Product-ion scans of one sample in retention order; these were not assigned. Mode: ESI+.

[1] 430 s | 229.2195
89.062 40
95.087 41
97.065 19
103.078 55
109.096 23
117.092 36
138.128 29
163.969 41
171.992 36
173.079 19
186.051 26
211.207 22
211.959 30
229.223 100

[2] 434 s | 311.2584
95.085 25
97.100 20
121.108 29
177.168 27
199.167 21
205.146 21
224.246 26
254.097 22
263.984 34
264.236 24
292.842 23
309.204 21
309.294 42
311.255 100

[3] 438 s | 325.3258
85.099 40
125.128 33
156.988 34
163.151 46
171.095 38
183.175 34
197.111 33
214.119 36
251.171 35
262.275 39
268.096 38
282.311 39
307.265 36
325.323 100

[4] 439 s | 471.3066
113.135 32
129.104 25
149.132 28
185.139 27
205.169 24
233.237 39
241.260 25
285.302 28
301.697 36
334.286 25
338.341 24
391.346 100
392.347 42
469.383 35

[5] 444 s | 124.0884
83.059 5
96.023 4
124.089 100

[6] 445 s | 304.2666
123.081 19
172.115 20
175.070 15
205.126 7
223.149 16
244.209 15
245.182 11
246.139 18
249.145 13
249.177 14
274.165 18
301.210 4
302.232 13
304.265 100

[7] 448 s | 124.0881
83.063 4
124.089 100

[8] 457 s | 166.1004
80.946 18
82.025 13
106.909 11
108.040 17
124.088 76
125.091 39
142.969 14
148.087 5
150.066 12
161.939 11
166.099 100

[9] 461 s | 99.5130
97.012 88
98.005 100

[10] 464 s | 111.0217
88.004 73
97.011 79
98.009 79
100.014 100
100.034 26
109.020 94

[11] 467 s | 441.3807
95.087 40
171.126 25
187.153 33
201.161 24
222.197 25
231.221 25
245.220 24
246.202 27
269.254 25
380.384 24
405.363 34
423.366 100
439.326 31
441.379 54

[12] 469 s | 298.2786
81.068 6
95.088 7
98.104 7
101.058 6
103.075 7
109.103 10
123.120 8
167.142 8
187.174 7
239.242 74
240.245 6
257.252 100
258.255 20
275.264 29

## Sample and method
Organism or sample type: Homo sapiens
Instrument: maXis
Preparation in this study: Skin swabs extracted; C18 reversed-phase LC-MS/MS, positive mode, maXis qTOF.
Method: C18 reversed-phase, positive mode, maXis
Material: skin swab
Data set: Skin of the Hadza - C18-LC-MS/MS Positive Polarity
